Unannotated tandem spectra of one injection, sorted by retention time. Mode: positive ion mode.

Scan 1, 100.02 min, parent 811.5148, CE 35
793.6261   100 / 792.6812   58 / 778.7787   19 / 752.4864   20 / 751.8290   17
737.6219   42 / 709.8734   26 / 691.6677   21 / 679.4589   19 / 677.4272   29
657.6141   25 / 607.4454   17 / 457.4442   21 / 387.1512   24

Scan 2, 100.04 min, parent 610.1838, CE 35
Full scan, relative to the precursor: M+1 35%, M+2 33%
593.4999   6 / 577.9032   4 / 372.0468   5 / 371.0029   3 / 357.0931   48
356.1277   100 / 355.1238   79 / 283.1408   5 / 282.1813   7 / 281.0890   7
269.1177   9 / 268.0620   10 / 267.0838   18 / 221.1526   8

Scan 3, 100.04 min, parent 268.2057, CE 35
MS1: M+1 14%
240.2614   7 / 238.1498   7 / 214.0216   7 / 211.1470   9 / 210.1846   14
198.1421   12 / 197.1270   37 / 196.0597   59 / 184.1226   17 / 183.1080   23
182.0303   100 / 170.0712   7 / 168.0828   7 / 129.9043   9

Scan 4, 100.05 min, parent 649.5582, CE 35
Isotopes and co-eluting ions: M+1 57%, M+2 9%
632.7299   81 / 631.4914   43 / 594.4766   18 / 593.3305   49 / 591.4693   11
589.5172   12 / 576.5955   28 / 575.5711   100 / 370.2489   11 / 369.2645   47
351.3098   19 / 323.2803   7 / 311.1387   10 / 263.2926   9

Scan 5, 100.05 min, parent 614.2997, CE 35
597.4522   18 / 596.4020   37 / 595.5228   64 / 568.6726   14 / 567.4622   11
555.4085   10 / 359.1873   33 / 358.1071   72 / 357.1175   100 / 356.0892   57
355.1490   31 / 283.1733   10 / 270.0568   10 / 269.0859   13

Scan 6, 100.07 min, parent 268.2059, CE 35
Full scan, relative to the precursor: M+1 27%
240.2523   7 / 238.2447   7 / 214.0944   8 / 211.1314   9 / 210.0524   15
198.1535   11 / 197.0941   34 / 196.1342   55 / 184.2105   14 / 183.1315   23
182.0214   100 / 170.1548   7 / 168.0208   7 / 130.0791   8

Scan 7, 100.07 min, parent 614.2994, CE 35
597.4941   14 / 596.5112   63 / 595.4241   100 / 567.4891   19 / 555.3212   17
483.5344   15 / 359.1700   22 / 358.0770   88 / 357.1360   99 / 356.1372   74
355.1528   37 / 271.0551   14 / 269.1464   14 / 267.9993   22

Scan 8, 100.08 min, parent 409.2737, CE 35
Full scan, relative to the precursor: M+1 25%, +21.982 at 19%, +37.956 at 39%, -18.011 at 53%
392.3606   8 / 391.3539   100 / 381.2938   39 / 377.3963   6 / 373.3300   7
365.3491   20 / 363.2534   71 / 351.2621   10 / 349.2563   6 / 335.2062   43
317.3262   14 / 267.0798   8 / 243.0780   10 / 229.0484   30

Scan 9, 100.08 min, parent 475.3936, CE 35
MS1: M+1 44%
457.4858   100 / 456.8180   32 / 447.4314   20 / 419.3212   19 / 391.4620   18
377.3315   24 / 362.9658   14 / 349.2988   41 / 337.3889   22 / 335.3208   32
279.1134   16 / 247.3085   15 / 223.0551   14 / 209.1353   16

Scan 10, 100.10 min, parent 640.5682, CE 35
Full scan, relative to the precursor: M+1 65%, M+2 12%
622.6063   29 / 621.5474   100 / 612.5642   7 / 611.5968   31 / 582.3207   6
430.1103   8 / 407.0064   37 / 406.2982   11 / 390.2904   9 / 389.2780   72
387.3004   15 / 373.3361   6 / 371.0511   27 / 369.2421   19

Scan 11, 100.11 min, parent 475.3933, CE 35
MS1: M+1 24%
457.5040   100 / 456.8745   23 / 431.4335   30 / 419.3874   20 / 417.3685   21
377.4064   26 / 363.4295   22 / 349.3505   39 / 347.3907   16 / 336.2864   22
335.3006   47 / 293.2447   17 / 279.2755   17 / 219.1468   17

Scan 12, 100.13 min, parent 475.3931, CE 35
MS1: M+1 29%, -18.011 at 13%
457.4549   100 / 447.5328   19 / 417.4367   16 / 405.3568   23 / 391.4521   17
377.3576   28 / 363.4175   18 / 349.4248   28 / 337.3890   30 / 336.2759   26
335.2411   40 / 321.3604   15 / 293.2014   18 / 251.1917   16

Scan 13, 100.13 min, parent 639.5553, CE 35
622.5686   53 / 621.5823   94 / 611.5407   25 / 594.6746   54 / 429.8533   9
406.8072   80 / 390.3325   18 / 389.3311   100 / 388.6852   22 / 387.2345   22
371.3516   22 / 369.2958   17 / 282.3524   57 / 187.2012   10

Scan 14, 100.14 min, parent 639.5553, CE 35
623.5425   48 / 622.6281   81 / 613.7109   7 / 612.7149   22 / 609.0753   6
594.6714   95 / 408.0441   20 / 407.1368   11 / 390.3909   33 / 389.4399   27
386.7936   6 / 370.6923   11 / 369.2162   10 / 282.2850   100

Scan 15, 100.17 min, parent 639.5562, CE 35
622.5179   52 / 621.5721   100 / 611.6259   27 / 594.6393   25 / 407.8542   12
407.0293   57 / 406.3799   23 / 390.3395   18 / 389.3402   93 / 388.7077   12
387.2892   19 / 371.4140   18 / 369.3140   13 / 282.3271   27

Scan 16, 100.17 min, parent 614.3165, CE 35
597.7510   17 / 596.6089   65 / 595.5089   100 / 581.6043   28 / 567.7267   17
555.5870   15 / 553.4078   25 / 525.3497   13 / 365.1306   12 / 359.1727   12
358.1021   54 / 357.1693   57 / 356.3673   24 / 355.3218   19

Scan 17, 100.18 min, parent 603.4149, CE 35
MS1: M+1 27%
586.5175   16 / 585.5575   100 / 584.7032   40 / 557.4639   16 / 545.4937   10
543.5071   10 / 542.4697   9 / 477.4413   8 / 451.4593   8 / 449.3840   8
433.3347   8 / 425.4476   14 / 345.4110   14 / 344.1906   11

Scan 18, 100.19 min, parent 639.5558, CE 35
621.5981   100 / 620.7778   28 / 611.5640   36 / 581.4131   9 / 579.4805   6
571.3493   6 / 406.8173   30 / 391.0106   7 / 389.3984   29 / 387.2852   8
373.3486   9 / 371.3082   38 / 369.4279   15 / 249.1938   7

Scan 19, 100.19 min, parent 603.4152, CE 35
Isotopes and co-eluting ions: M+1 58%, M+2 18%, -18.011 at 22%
586.4307   17 / 585.5595   100 / 584.6968   36 / 557.6088   13 / 545.0941   7
543.5716   7 / 526.4650   7 / 483.4188   6 / 451.3884   12 / 449.4865   10
425.3074   9 / 388.0772   6 / 332.2768   6 / 312.2861   6

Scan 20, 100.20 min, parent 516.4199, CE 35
499.4380   13 / 498.5355   100 / 488.7198   20 / 459.4080   12 / 458.4899   15
457.6587   12 / 378.3680   14 / 377.3507   22 / 376.4353   11 / 333.3467   10
319.6641   10 / 270.2552   23 / 233.2848   11 / 181.1904   10

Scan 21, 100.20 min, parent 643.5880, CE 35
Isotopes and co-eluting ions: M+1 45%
626.6112   25 / 625.5209   100 / 624.8479   41 / 624.0827   16 / 614.6125   16
611.4656   16 / 596.8509   30 / 585.6584   30 / 583.4693   19 / 559.3947   13
555.3526   16 / 501.3605   13 / 389.2605   16 / 282.2909   20

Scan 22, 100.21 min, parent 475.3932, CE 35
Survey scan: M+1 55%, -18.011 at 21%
458.4536   73 / 457.5199   100 / 447.4772   21 / 405.4406   26 / 391.4705   20
363.3180   25 / 349.3980   23 / 337.3515   38 / 336.2553   31 / 335.1711   30
331.3099   17 / 265.2077   21 / 223.1984   17 / 221.2686   17

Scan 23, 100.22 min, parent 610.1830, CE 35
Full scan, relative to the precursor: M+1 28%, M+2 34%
591.4838   4 / 549.3808   4 / 371.0084   5 / 355.1305   100 / 284.9473   3
281.0619   8 / 267.0546   19 / 221.1094   5

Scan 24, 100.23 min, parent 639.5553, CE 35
622.3854   7 / 621.5754   100 / 620.6218   43 / 611.6010   41 / 603.4847   9
593.2376   8 / 579.4557   7 / 578.5223   7 / 553.5834   6 / 406.8440   27
389.2651   34 / 371.3687   27 / 369.3814   15 / 311.2893   6

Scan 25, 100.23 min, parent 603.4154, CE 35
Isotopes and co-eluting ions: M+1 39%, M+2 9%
585.5746   100 / 584.7279   18 / 568.4836   8 / 567.4539   8 / 557.5388   8
477.5038   6 / 451.2961   11 / 449.4034   8 / 433.3057   7 / 425.4167   6
409.4807   7 / 374.3126   7 / 346.3334   7 / 345.4007   13

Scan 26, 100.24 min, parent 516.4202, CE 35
499.5203   53 / 498.4996   100 / 497.4046   33 / 472.4877   22 / 460.5354   73
444.4124   35 / 390.1888   26 / 377.4199   35 / 376.4637   73 / 361.3860   22
360.4089   32 / 346.3642   24 / 270.2086   44 / 232.7762   29

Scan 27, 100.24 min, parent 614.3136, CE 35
597.5535   19 / 596.5159   60 / 595.4280   100 / 581.6631   16 / 568.5190   19
567.5342   25 / 555.4046   21 / 553.5421   26 / 545.6229   16 / 539.3480   15
358.2574   18 / 357.1379   17 / 356.1362   14 / 355.2114   17

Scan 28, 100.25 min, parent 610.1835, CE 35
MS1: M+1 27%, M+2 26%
371.0687   4 / 355.0870   100 / 281.1806   8 / 267.0737   17 / 221.1317   7

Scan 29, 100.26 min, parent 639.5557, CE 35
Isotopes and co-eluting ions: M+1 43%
621.5759   100 / 620.5695   26 / 611.6040   39 / 607.0927   10 / 593.1372   7
581.5168   10 / 579.4965   8 / 565.1201   7 / 509.2885   6 / 407.0125   21
389.2260   35 / 387.2702   9 / 371.3185   26 / 369.3970   11

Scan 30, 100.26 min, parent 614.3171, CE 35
597.5101   22 / 596.4457   51 / 595.5319   100 / 568.5710   20 / 567.7905   14
567.1649   15 / 555.5546   19 / 553.4823   34 / 525.6132   15 / 358.2437   32
357.2738   31 / 355.1699   18 / 351.2432   16 / 323.1777   16

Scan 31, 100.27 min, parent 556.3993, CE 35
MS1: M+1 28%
539.6126   31 / 538.4257   46 / 537.4033   56 / 528.7624   20 / 524.4949   20
521.6744   31 / 520.6790   21 / 509.9284   100 / 498.3972   17 / 488.4772   26
452.7037   22 / 441.2567   24 / 330.6747   19 / 237.2979   19

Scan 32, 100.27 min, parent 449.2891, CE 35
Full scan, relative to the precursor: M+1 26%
434.1101   5 / 431.3150   36 / 430.4097   29 / 421.3523   4 / 417.1884   5
403.3648   7 / 402.4906   7 / 391.4203   9 / 389.3568   6 / 351.2921   5
337.3386   7 / 335.1717   48 / 311.0514   8 / 177.0814   100

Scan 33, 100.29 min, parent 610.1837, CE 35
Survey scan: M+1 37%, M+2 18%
591.4474   4 / 549.4091   3 / 371.0206   6 / 355.1777   100 / 284.9455   4
281.1406   9 / 267.0788   19 / 221.1455   5

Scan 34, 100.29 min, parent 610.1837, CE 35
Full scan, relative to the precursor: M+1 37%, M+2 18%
370.9693   5 / 356.1206   25 / 355.1155   100 / 281.0707   9 / 268.0783   4
267.0272   17 / 221.0792   6

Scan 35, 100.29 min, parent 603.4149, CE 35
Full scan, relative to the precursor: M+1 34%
586.5168   39 / 585.5112   100 / 568.5374   6 / 557.5181   5 / 477.5100   5
451.3601   12 / 447.4516   5 / 425.2333   7 / 409.3301   15 / 374.3597   7
346.3169   6 / 345.3188   13 / 286.2855   9 / 205.0511   6

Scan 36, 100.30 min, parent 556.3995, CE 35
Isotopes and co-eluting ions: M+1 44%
539.4798   54 / 538.5996   100 / 537.7422   92 / 536.5591   20 / 523.7720   26
520.4698   20 / 514.5422   16 / 510.4064   20 / 500.4707   17 / 496.4521   24
495.6536   20 / 460.6975   18 / 459.1507   21 / 369.4034   24

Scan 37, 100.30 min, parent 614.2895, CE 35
597.5460   29 / 596.5518   67 / 595.5121   100 / 569.5872   21 / 568.5215   16
567.4722   22 / 555.5612   19 / 553.3386   45 / 539.4017   18 / 358.1196   56
357.1880   56 / 356.0225   26 / 355.0995   21 / 351.2990   15

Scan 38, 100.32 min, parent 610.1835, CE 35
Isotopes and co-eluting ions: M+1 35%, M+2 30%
371.0019   5 / 356.1775   20 / 355.0844   100 / 281.1142   8 / 266.9964   15
221.1500   6

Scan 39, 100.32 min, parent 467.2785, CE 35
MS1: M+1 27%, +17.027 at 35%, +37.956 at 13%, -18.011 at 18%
449.4133   13 / 439.3387   7 / 421.3326   14 / 418.3288   6 / 417.3961   3
353.2213   100 / 351.1539   4

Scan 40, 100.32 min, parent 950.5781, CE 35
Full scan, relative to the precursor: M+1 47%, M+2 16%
933.8107   48 / 932.7062   65 / 931.7387   100 / 903.9540   33 / 891.8433   16
889.3791   22 / 875.4820   23 / 872.7639   16 / 794.7859   22 / 697.5734   18
694.6041   19 / 677.3742   37 / 633.3975   19 / 607.6368   20

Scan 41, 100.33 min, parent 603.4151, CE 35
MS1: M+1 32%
586.5054   48 / 585.5495   100 / 568.6387   6 / 567.4797   6 / 557.4587   6
451.3740   10 / 425.3712   8 / 409.3400   15 / 388.3572   5 / 374.3665   6
346.3215   6 / 345.3308   11 / 328.2903   5 / 286.2872   7

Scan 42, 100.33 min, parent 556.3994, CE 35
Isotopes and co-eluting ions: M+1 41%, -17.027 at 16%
539.2595   42 / 538.5052   100 / 537.6452   63 / 528.5704   42 / 519.6086   37
510.5309   23 / 507.5892   27 / 502.6766   22 / 494.9896   24 / 471.7479   27
467.6813   29 / 464.7942   25 / 431.2277   34 / 407.3933   26

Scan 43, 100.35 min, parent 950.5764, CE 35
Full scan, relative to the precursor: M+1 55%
934.0332   38 / 933.2559   28 / 932.0260   100 / 905.5634   24 / 891.8398   28
819.5483   22 / 797.5335   34 / 789.6183   34 / 761.7667   21 / 702.6111   24
697.5661   43 / 677.6780   20 / 523.4944   23 / 515.2926   39

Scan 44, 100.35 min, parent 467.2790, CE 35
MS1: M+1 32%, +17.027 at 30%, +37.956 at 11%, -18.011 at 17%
449.2711   13 / 439.3864   5 / 421.3570   11 / 418.3468   6 / 353.1788   100

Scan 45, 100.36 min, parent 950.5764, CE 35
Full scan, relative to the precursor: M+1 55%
935.9999   51 / 934.7416   29 / 933.6705   49 / 932.7778   100 / 919.4999   19
905.7470   19 / 821.2839   27 / 786.0177   26 / 763.5649   26 / 693.9952   20
665.4332   24 / 583.3839   17 / 522.1452   25 / 476.2517   25

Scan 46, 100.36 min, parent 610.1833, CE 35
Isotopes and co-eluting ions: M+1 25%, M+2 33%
592.4964   3 / 370.9881   5 / 356.1737   19 / 355.0757   100 / 281.0918   9
267.0410   15 / 221.0281   5

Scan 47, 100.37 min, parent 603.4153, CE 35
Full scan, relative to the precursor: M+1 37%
586.5301   37 / 585.5543   100 / 568.5372   7 / 567.5367   5 / 557.5204   5
477.4389   5 / 451.2593   7 / 449.4969   4 / 425.5004   6 / 409.2675   10
374.3090   5 / 346.3622   6 / 345.3524   12 / 205.0311   5

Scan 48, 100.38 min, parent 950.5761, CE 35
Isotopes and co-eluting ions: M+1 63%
932.8542   100 / 931.7546   93 / 905.9104   31 / 891.6415   50 / 888.6317   33
875.5134   42 / 776.7375   28 / 772.4259   55 / 765.9120   28 / 761.7932   28
677.8061   29 / 660.2791   52 / 603.6599   32 / 545.5279   31

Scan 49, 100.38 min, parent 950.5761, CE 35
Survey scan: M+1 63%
935.8845   32 / 934.9565   22 / 933.7249   100 / 932.9228   32 / 915.7128   19
906.6420   26 / 905.4205   36 / 891.3747   31 / 782.5462   20 / 763.4991   20
709.3148   22 / 691.4150   29 / 615.6569   19 / 607.3568   21

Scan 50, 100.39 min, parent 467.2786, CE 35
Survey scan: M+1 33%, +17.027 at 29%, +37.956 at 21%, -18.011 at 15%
449.2938   12 / 439.3362   6 / 421.3609   12 / 418.4321   4 / 417.4049   4
353.1658   100

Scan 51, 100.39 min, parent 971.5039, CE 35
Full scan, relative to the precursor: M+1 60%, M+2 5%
952.7002   100 / 927.6453   36 / 926.3752   25 / 924.7296   36 / 907.5455   23
906.8754   38 / 870.9207   21 / 868.2390   28 / 841.4688   21 / 830.5745   26
783.4149   23 / 715.7880   21 / 711.3200   38 / 580.3648   25

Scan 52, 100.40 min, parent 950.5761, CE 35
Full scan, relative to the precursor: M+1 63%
937.0176   6 / 935.8498   100 / 934.7249   13 / 933.5330   10 / 908.8772   3
831.6753   6 / 701.4603   26 / 697.6433   14 / 697.0309   3 / 449.0781   5
446.9644   4 / 430.9819   7

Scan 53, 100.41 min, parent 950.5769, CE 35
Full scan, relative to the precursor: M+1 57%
935.9922   72 / 935.0087   88 / 933.8223   77 / 932.8494   100 / 906.6022   29
891.5136   56 / 890.2762   31 / 867.4391   29 / 863.8412   32 / 774.7143   37
759.4034   41 / 619.3832   34 / 607.6850   26 / 431.2049   51

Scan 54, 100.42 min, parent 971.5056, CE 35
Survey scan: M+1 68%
953.8457   34 / 952.8721   100 / 926.7583   13 / 925.6269   23 / 924.6946   12
863.7680   13 / 809.4055   14 / 640.6428   21 / 536.7565   13 / 533.4089   18
503.5381   17 / 389.0908   14 / 346.2751   13 / 320.1587   12

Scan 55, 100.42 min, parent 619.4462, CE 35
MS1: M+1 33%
601.5941   60 / 600.6453   40 / 587.6514   11 / 583.4529   15 / 576.0329   7
574.9521   7 / 561.6740   18 / 560.6734   7 / 559.5499   11 / 558.8494   7
491.3421   13 / 475.1501   8 / 413.2839   7 / 409.3065   100

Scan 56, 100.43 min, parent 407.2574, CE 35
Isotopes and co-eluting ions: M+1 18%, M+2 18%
389.2765   37 / 379.3612   34 / 361.3281   8 / 313.2274   7 / 282.1591   9
281.1532   7 / 279.1716   20 / 277.0204   4 / 253.1047   100 / 251.1761   5
239.2015   4 / 237.1634   5 / 235.1119   3 / 225.2007   10

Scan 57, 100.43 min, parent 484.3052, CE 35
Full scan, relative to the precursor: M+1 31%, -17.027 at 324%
467.3054   8 / 466.5162   100 / 455.4893   8 / 452.3961   28 / 448.8442   8
442.8557   9 / 441.3461   12 / 438.4322   10 / 424.3790   17 / 423.4503   16
420.3608   8 / 398.4583   9 / 300.1592   46 / 255.2634   6

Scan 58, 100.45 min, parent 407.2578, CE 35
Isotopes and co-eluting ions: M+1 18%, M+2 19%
389.3726   34 / 388.7084   5 / 379.3347   37 / 361.4051   8 / 313.2237   7
282.1995   9 / 281.1292   6 / 279.1486   20 / 263.2161   3 / 255.2247   4
253.1386   100 / 251.1706   5 / 237.0893   4 / 225.2308   11

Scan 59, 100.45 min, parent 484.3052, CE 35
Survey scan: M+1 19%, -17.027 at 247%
466.3689   100 / 465.5185   32 / 452.3340   22 / 442.8214   7 / 441.4791   14
439.7545   6 / 426.4727   10 / 425.3820   8 / 423.3894   16 / 420.3364   7
407.1872   7 / 396.3704   6 / 300.2454   20 / 268.1966   7

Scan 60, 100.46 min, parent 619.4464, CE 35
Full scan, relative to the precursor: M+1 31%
601.4733   3 / 410.2726   4 / 409.2897   100

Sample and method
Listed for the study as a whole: Petroselinum crispum, blank sample
Acquired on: LTQ-FT (Thermo Fisher Scientific)
Sample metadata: organism: Petroselinum crispum; tissue: root; treatment: cultivation shelf grown
Data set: LC-MS analysis of parsley
